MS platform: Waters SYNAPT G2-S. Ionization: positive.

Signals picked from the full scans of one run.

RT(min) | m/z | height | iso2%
21.09 | 324.183 | 3.7e2 | -
21.10 | 1024.260 | 7.6e2 | -
21.10 | 539.142 | 5.0e2 | -
21.10 | 876.233 | 4.9e2 | -
21.10 | 237.049 | 4.8e2 | -
21.11 | 71.050 | 5.1e2 | -
21.11 | 1173.279 | 3.9e2 | -
21.11 | 521.960 | 3.8e2 | -
21.11 | 1172.293 | 4.9e2 | -
21.12 | 237.053 | 4.9e2 | -
21.19 | 1171.284 | 8.1e2 | -
21.19 | 983.244 | 4.8e2 | -
21.21 | 710.171 | 6.0e2 | -
21.21 | 1194.030 | 3.7e2 | -
21.22 | 1058.237 | 5.6e2 | -
21.23 | 538.147 | 6.9e2 | -
21.23 | 113.004 | 5.3e2 | -
21.24 | 951.233 | 7.0e2 | -
21.24 | 1132.261 | 5.8e2 | -
21.24 | 262.053 | 6.4e2 | -
21.24 | 265.043 | 4.6e2 | -
21.24 | 689.164 | 4.4e2 | -
21.25 | 1057.255 | 8.1e2 | -
21.25 | 240.262 | 7.7e2 | -
21.25 | 762.195 | 4.5e2 | -
21.25 | 615.153 | 4.1e2 | -
21.25 | 279.128 | 3.8e2 | -
21.27 | 984.230 | 6.6e2 | -
21.27 | 355.058 | 5.7e2 | -
21.28 | 910.207 | 5.2e2 | -
21.28 | 1024.241 | 4.3e2 | -
21.28 | 253.023 | 4.1e2 | -
21.29 | 337.079 | 5.5e2 | -
21.29 | 607.032 | 4.0e2 | -
21.30 | 252.030 | 5.9e2 | -
21.30 | 517.970 | 3.9e2 | -
21.31 | 487.485 | 6.4e2 | -
21.31 | 711.173 | 4.0e2 | -
21.32 | 1057.226 | 4.2e2 | -
21.32 | 614.160 | 7.4e2 | -
21.32 | 1132.264 | 5.0e2 | -
21.32 | 1023.271 | 4.0e2 | -
21.35 | 835.188 | 6.8e2 | -
21.35 | 836.203 | 6.6e2 | -
21.35 | 1169.290 | 4.4e2 | -
21.35 | 495.043 | 4.9e2 | -
21.35 | 391.038 | 4.0e2 | -
21.40 | 1099.266 | 6.6e2 | -
21.40 | 1024.242 | 6.6e2 | -
21.40 | 240.225 | 4.7e2 | -
21.41 | 985.231 | 4.3e2 | -
21.41 | 689.166 | 3.9e2 | -
21.42 | 710.169 | 4.9e2 | -
21.43 | 447.113 | 4.5e2 | -
21.45 | 613.171 | 4.5e2 | -
21.45 | 347.168 | 4.3e2 | -
21.45 | 1095.260 | 6.1e2 | -
21.45 | 393.035 | 4.5e2 | -
21.46 | 1023.266 | 5.5e2 | -
21.49 | 1132.256 | 6.2e2 | -
21.49 | 801.211 | 5.7e2 | -
21.49 | 1024.264 | 6.9e2 | -
21.49 | 463.086 | 6.4e2 | -
21.49 | 258.272 | 4.2e2 | -
21.52 | 836.192 | 6.7e2 | -
21.52 | 876.230 | 7.2e2 | -
21.52 | 338.037 | 5.2e2 | -
21.54 | 877.221 | 6.0e2 | -
21.54 | 92.999 | 5.1e2 | -
21.54 | 762.186 | 7.3e2 | -
21.54 | 1025.251 | 5.9e2 | -
21.54 | 1057.251 | 5.9e2 | -
21.54 | 910.221 | 4.0e2 | -
21.55 | 487.485 | 6.5e2 | -
21.56 | 800.217 | 7.4e2 | -
21.57 | 1058.248 | 7.4e2 | -
21.63 | 279.130 | 4.0e2 | -
21.65 | 951.239 | 5.8e2 | -
21.66 | 799.217 | 5.6e2 | -
21.69 | 800.209 | 7.8e2 | -
21.71 | 133.029 | 5.6e2 | -
21.71 | 1022.272 | 5.0e2 | -
21.71 | 237.051 | 4.7e2 | -
21.72 | 951.224 | 4.1e2 | -
21.73 | 1132.264 | 5.7e2 | -
21.73 | 909.226 | 5.5e2 | -
21.73 | 337.084 | 5.1e2 | -
21.73 | 910.206 | 5.0e2 | -
21.73 | 1128.246 | 4.6e2 | -
21.76 | 710.174 | 5.6e2 | -
21.78 | 800.212 | 4.9e2 | -
21.79 | 1172.287 | 6.0e2 | -
21.79 | 1025.254 | 5.1e2 | -
21.79 | 751.197 | 5.4e2 | -
21.79 | 448.032 | 7.7e2 | -
21.79 | 1058.254 | 6.6e2 | -
21.79 | 1023.240 | 5.5e2 | -
21.79 | 253.028 | 4.0e2 | -
21.80 | 762.172 | 4.9e2 | -
21.80 | 495.042 | 4.0e2 | -
21.81 | 520.117 | 4.0e2 | -
21.82 | 799.222 | 3.9e2 | -
21.83 | 161.048 | 4.6e2 | -
21.83 | 136.009 | 4.2e2 | -
21.87 | 337.086 | 4.5e2 | -
21.89 | 1170.294 | 8.1e2 | -
21.90 | 1022.241 | 6.5e2 | -
21.90 | 539.138 | 5.0e2 | -
21.91 | 654.218 | 5.0e2 | -
21.95 | 178.055 | 4.6e2 | -
21.96 | 1173.285 | 4.4e2 | -
21.98 | 909.228 | 5.5e2 | -
21.98 | 1059.243 | 4.3e2 | -
21.98 | 93.000 | 4.1e2 | -
21.99 | 947.226 | 6.4e2 | -
21.99 | 219.007 | 4.0e2 | -
21.99 | 835.187 | 8.2e2 | -
21.99 | 950.225 | 4.2e2 | -
22.00 | 1057.231 | 6.4e2 | -
22.00 | 1099.272 | 4.7e2 | -
22.00 | 147.044 | 3.8e2 | -
22.03 | 910.211 | 7.3e2 | -
22.03 | 539.139 | 4.9e2 | -
22.03 | 362.357 | 3.8e2 | -
22.03 | 337.083 | 5.9e2 | -
22.03 | 279.128 | 3.8e2 | -
22.03 | 1024.252 | 7.4e2 | -
22.03 | 338.038 | 4.2e2 | -
22.04 | 258.271 | 4.1e2 | -
22.04 | 751.193 | 4.3e2 | -
22.06 | 800.210 | 6.4e2 | -
22.06 | 391.038 | 4.3e2 | -
22.06 | 112.894 | 3.8e2 | -
22.10 | 951.244 | 5.6e2 | -
22.10 | 308.982 | 3.8e2 | -
22.12 | 337.087 | 5.5e2 | -
22.12 | 876.212 | 5.1e2 | -
22.12 | 1132.270 | 4.6e2 | -
22.13 | 801.211 | 6.0e2 | -
22.14 | 1058.231 | 5.3e2 | -
22.14 | 347.169 | 4.4e2 | -
22.14 | 415.019 | 4.1e2 | -
22.16 | 876.224 | 6.8e2 | -
22.17 | 1172.283 | 6.4e2 | -
22.18 | 448.033 | 6.5e2 | -
22.18 | 1023.264 | 6.2e2 | -
22.18 | 1130.276 | 4.1e2 | -
22.20 | 983.241 | 6.9e2 | -
22.20 | 710.170 | 5.3e2 | -
22.21 | 1169.296 | 4.1e2 | -
22.21 | 875.210 | 4.8e2 | -
22.21 | 182.186 | 4.3e2 | -
22.21 | 1171.302 | 4.1e2 | -
22.21 | 517.965 | 3.7e2 | -
22.23 | 252.029 | 6.0e2 | -
22.23 | 262.053 | 5.3e2 | -
22.25 | 688.174 | 7.7e2 | -
22.25 | 152.115 | 6.0e2 | -
22.25 | 837.199 | 4.1e2 | -
22.25 | 415.019 | 3.8e2 | -
22.25 | 1025.257 | 5.3e2 | -
22.25 | 689.163 | 4.4e2 | -
22.25 | 236.988 | 4.2e2 | -
22.27 | 253.024 | 3.9e2 | -
22.28 | 1024.245 | 5.9e2 | -
22.28 | 281.144 | 4.7e2 | -
22.29 | 1058.251 | 5.2e2 | -
22.30 | 801.202 | 4.9e2 | -
22.30 | 689.169 | 4.8e2 | -
22.30 | 347.172 | 3.7e2 | -
22.30 | 1133.255 | 4.1e2 | -
22.32 | 263.097 | 7.8e2 | -
22.32 | 237.053 | 5.3e2 | -
22.35 | 215.250 | 3.7e2 | -
22.38 | 800.205 | 6.2e2 | -
22.38 | 521.960 | 3.7e2 | -
22.38 | 910.205 | 4.1e2 | -
22.42 | 1024.266 | 3.8e2 | -
22.43 | 1099.277 | 4.3e2 | -
22.44 | 910.213 | 7.8e2 | -
22.44 | 468.961 | 4.3e2 | -
22.44 | 985.233 | 4.3e2 | -
22.45 | 1171.294 | 6.1e2 | -
22.46 | 751.198 | 5.6e2 | -
22.46 | 326.367 | 4.7e2 | -
22.46 | 463.084 | 3.8e2 | -
22.47 | 230.241 | 6.5e2 | -
22.49 | 836.192 | 6.1e2 | -
22.49 | 1098.278 | 5.4e2 | -
22.49 | 951.244 | 4.3e2 | -
22.49 | 262.056 | 5.5e2 | -
22.50 | 503.087 | 3.9e2 | -
22.51 | 1171.285 | 7.7e2 | -
22.51 | 800.210 | 7.0e2 | -
22.53 | 337.088 | 5.6e2 | -
22.59 | 1131.245 | 4.0e2 | -
22.59 | 1131.277 | 3.8e2 | -
22.60 | 1096.261 | 7.0e2 | -
22.60 | 950.228 | 6.7e2 | -
22.60 | 615.155 | 3.8e2 | -
22.62 | 800.214 | 8.3e2 | -
22.62 | 1022.244 | 4.7e2 | -
22.62 | 985.222 | 3.7e2 | -
22.62 | 442.042 | 3.7e2 | -
22.64 | 1095.261 | 5.6e2 | -
22.66 | 551.605 | 3.9e2 | -
22.66 | 501.037 | 6.4e2 | -
22.66 | 463.087 | 6.3e2 | -
22.66 | 1169.293 | 6.3e2 | -
22.67 | 763.184 | 4.9e2 | -
22.67 | 338.037 | 3.7e2 | -
22.68 | 515.513 | 8.3e2 | -
22.68 | 836.201 | 7.0e2 | -
22.69 | 1058.243 | 6.7e2 | -
22.69 | 1025.258 | 5.9e2 | -
22.69 | 519.117 | 5.0e2 | -
22.73 | 297.137 | 4.6e2 | -
22.74 | 800.203 | 5.9e2 | -
22.74 | 689.167 | 4.8e2 | -
22.74 | 415.021 | 3.8e2 | -
22.74 | 354.157 | 3.7e2 | -
22.75 | 1098.281 | 6.8e2 | -
22.75 | 911.213 | 4.9e2 | -
22.75 | 1132.261 | 7.1e2 | -
22.75 | 951.238 | 6.2e2 | -
22.75 | 801.208 | 6.0e2 | -
22.75 | 262.057 | 4.3e2 | -
22.77 | 539.142 | 5.4e2 | -
22.78 | 910.218 | 6.3e2 | -
22.78 | 949.258 | 6.1e2 | -
22.78 | 1025.245 | 4.7e2 | -
22.78 | 521.960 | 4.5e2 | -
22.78 | 1172.285 | 7.1e2 | -
22.78 | 347.170 | 4.4e2 | -
22.79 | 1130.246 | 7.1e2 | -
22.79 | 836.205 | 5.0e2 | -
22.79 | 1132.271 | 4.1e2 | -
22.79 | 340.035 | 4.0e2 | -
22.85 | 910.207 | 5.9e2 | -
22.85 | 802.208 | 4.6e2 | -
22.85 | 1099.261 | 4.3e2 | -
22.85 | 1171.270 | 4.1e2 | -
22.85 | 801.203 | 5.0e2 | -
22.85 | 1133.258 | 4.1e2 | -
22.89 | 447.115 | 5.3e2 | -
22.91 | 1025.259 | 6.0e2 | -
22.91 | 262.054 | 5.6e2 | -
22.91 | 497.046 | 4.6e2 | -
22.91 | 252.026 | 4.5e2 | -
22.91 | 984.236 | 5.6e2 | -
22.91 | 1098.261 | 5.6e2 | -
22.91 | 237.053 | 7.7e2 | -
22.91 | 1022.272 | 7.4e2 | -
22.92 | 517.965 | 3.7e2 | -
22.93 | 129.034 | 7.3e2 | -
22.93 | 910.218 | 6.3e2 | -
22.93 | 801.213 | 5.5e2 | -
22.93 | 161.048 | 3.7e2 | -
22.95 | 230.240 | 5.6e2 | -
22.96 | 263.097 | 7.8e2 | -
22.96 | 836.196 | 7.8e2 | -
22.96 | 1170.277 | 6.9e2 | -
22.96 | 875.241 | 4.2e2 | -
22.98 | 1098.271 | 7.6e2 | -
22.98 | 710.176 | 5.9e2 | -
22.98 | 258.271 | 5.8e2 | -
22.98 | 176.069 | 3.9e2 | -
22.98 | 1100.272 | 3.9e2 | -
22.99 | 1173.283 | 4.6e2 | -
22.99 | 1130.240 | 4.2e2 | -
22.99 | 466.964 | 3.8e2 | -
22.99 | 836.204 | 8.2e2 | -
22.99 | 519.965 | 5.4e2 | -
23.00 | 910.216 | 7.2e2 | -
23.00 | 337.080 | 5.1e2 | -
23.00 | 391.039 | 3.8e2 | -
23.02 | 800.212 | 7.7e2 | -
23.02 | 93.000 | 5.9e2 | -
23.02 | 104.999 | 4.4e2 | -
23.02 | 281.144 | 4.4e2 | -
23.02 | 551.608 | 5.1e2 | -
23.02 | 984.238 | 4.9e2 | -
23.03 | 1132.259 | 6.3e2 | -
23.03 | 81.070 | 4.3e2 | -
23.03 | 1025.266 | 3.9e2 | -
23.07 | 877.221 | 4.5e2 | -
23.09 | 835.186 | 4.8e2 | -
23.09 | 338.039 | 4.7e2 | -
23.10 | 550.604 | 6.9e2 | -
23.10 | 337.084 | 6.6e2 | -
23.10 | 250.071 | 4.3e2 | -
23.10 | 654.220 | 3.8e2 | -
23.11 | 487.487 | 6.7e2 | -
23.11 | 517.968 | 4.2e2 | -
23.11 | 178.055 | 4.3e2 | -
23.11 | 337.090 | 3.9e2 | -
23.12 | 763.180 | 4.9e2 | -
23.12 | 217.044 | 3.8e2 | -
23.12 | 950.246 | 7.8e2 | -
23.12 | 136.009 | 4.6e2 | -
23.12 | 1023.273 | 4.6e2 | -
23.12 | 364.177 | 4.6e2 | -
23.13 | 801.210 | 5.9e2 | -
23.15 | 242.277 | 5.4e2 | -
23.15 | 240.224 | 5.1e2 | -
23.15 | 445.078 | 4.0e2 | -
23.16 | 985.230 | 4.8e2 | -
23.16 | 326.367 | 4.7e2 | -
23.16 | 910.214 | 6.8e2 | -
23.16 | 1173.295 | 4.4e2 | -
23.17 | 1058.246 | 7.3e2 | -
23.17 | 1025.250 | 5.8e2 | -
23.19 | 1128.271 | 6.5e2 | -
23.19 | 119.014 | 6.4e2 | -
23.19 | 1058.234 | 5.1e2 | -
23.19 | 279.127 | 4.8e2 | -
23.20 | 877.224 | 4.1e2 | -
23.20 | 1098.283 | 3.9e2 | -
23.23 | 152.115 | 5.5e2 | -
23.24 | 362.356 | 4.5e2 | -
23.24 | 297.138 | 4.6e2 | -
23.24 | 347.169 | 3.8e2 | -
23.26 | 519.964 | 4.6e2 | -
23.27 | 751.196 | 4.4e2 | -
23.28 | 1056.229 | 6.8e2 | -
23.28 | 984.241 | 6.0e2 | -
23.28 | 355.058 | 5.7e2 | -
23.28 | 1025.253 | 4.7e2 | -
23.28 | 837.197 | 4.1e2 | -
23.28 | 324.185 | 3.9e2 | -
23.28 | 950.252 | 3.8e2 | -
23.31 | 1169.275 | 5.3e2 | -
23.31 | 985.226 | 3.7e2 | -
23.32 | 133.029 | 5.5e2 | -
23.32 | 281.042 | 4.2e2 | -
23.33 | 1128.242 | 4.9e2 | -
23.33 | 877.216 | 4.0e2 | -
23.36 | 1131.267 | 6.5e2 | -
23.37 | 308.982 | 4.1e2 | -
23.39 | 1130.245 | 6.2e2 | -
23.39 | 1099.268 | 5.0e2 | -
23.39 | 258.271 | 4.3e2 | -
23.39 | 516.514 | 3.9e2 | -
23.39 | 984.226 | 7.5e2 | -
23.40 | 763.184 | 5.4e2 | -
23.40 | 487.485 | 7.8e2 | -
23.40 | 1097.248 | 3.9e2 | -
23.41 | 236.988 | 6.2e2 | -
23.41 | 1098.272 | 7.0e2 | -
23.45 | 688.174 | 8.1e2 | -
23.45 | 614.151 | 7.9e2 | -
23.45 | 337.082 | 5.8e2 | -
23.45 | 152.116 | 4.6e2 | -
23.45 | 799.200 | 4.8e2 | -
23.46 | 263.097 | 6.0e2 | -
23.46 | 710.171 | 5.8e2 | -
23.46 | 1095.275 | 8.2e2 | -
23.46 | 355.056 | 6.5e2 | -
23.46 | 250.070 | 4.0e2 | -
23.46 | 517.967 | 3.7e2 | -
23.47 | 910.208 | 6.2e2 | -
23.47 | 984.236 | 6.0e2 | -
23.47 | 1024.239 | 5.1e2 | -
23.48 | 258.272 | 5.4e2 | -
23.48 | 337.089 | 3.9e2 | -
23.50 | 1024.259 | 5.8e2 | -
23.50 | 519.963 | 4.9e2 | -
23.50 | 763.175 | 4.3e2 | -
23.52 | 499.036 | 7.2e2 | -
23.52 | 1025.254 | 6.3e2 | -
23.52 | 364.175 | 4.0e2 | -
23.58 | 1096.256 | 4.6e2 | -
23.58 | 985.229 | 4.0e2 | -
23.59 | 240.224 | 5.5e2 | -
23.62 | 689.164 | 4.2e2 | -
23.62 | 279.126 | 4.0e2 | -
23.63 | 836.192 | 6.7e2 | -
23.63 | 519.117 | 5.6e2 | -
23.63 | 415.020 | 4.8e2 | -
23.63 | 103.021 | 4.5e2 | -
23.63 | 501.037 | 4.0e2 | -
23.64 | 983.218 | 6.9e2 | -
23.64 | 1132.262 | 6.3e2 | -
23.64 | 911.210 | 4.0e2 | -
23.66 | 1171.290 | 7.1e2 | -
23.67 | 1130.244 | 6.8e2 | -
23.67 | 876.231 | 5.6e2 | -
23.68 | 337.088 | 3.9e2 | -
23.69 | 1024.266 | 6.1e2 | -
23.69 | 950.248 | 4.9e2 | -
23.69 | 362.356 | 4.5e2 | -
23.71 | 984.227 | 7.6e2 | -
23.72 | 521.961 | 4.0e2 | -
23.72 | 762.197 | 3.7e2 | -
23.75 | 951.235 | 5.9e2 | -
23.75 | 763.182 | 3.9e2 | -
23.75 | 152.115 | 7.0e2 | -
23.75 | 263.048 | 3.8e2 | -
23.76 | 835.210 | 5.7e2 | -
23.76 | 875.238 | 4.1e2 | -
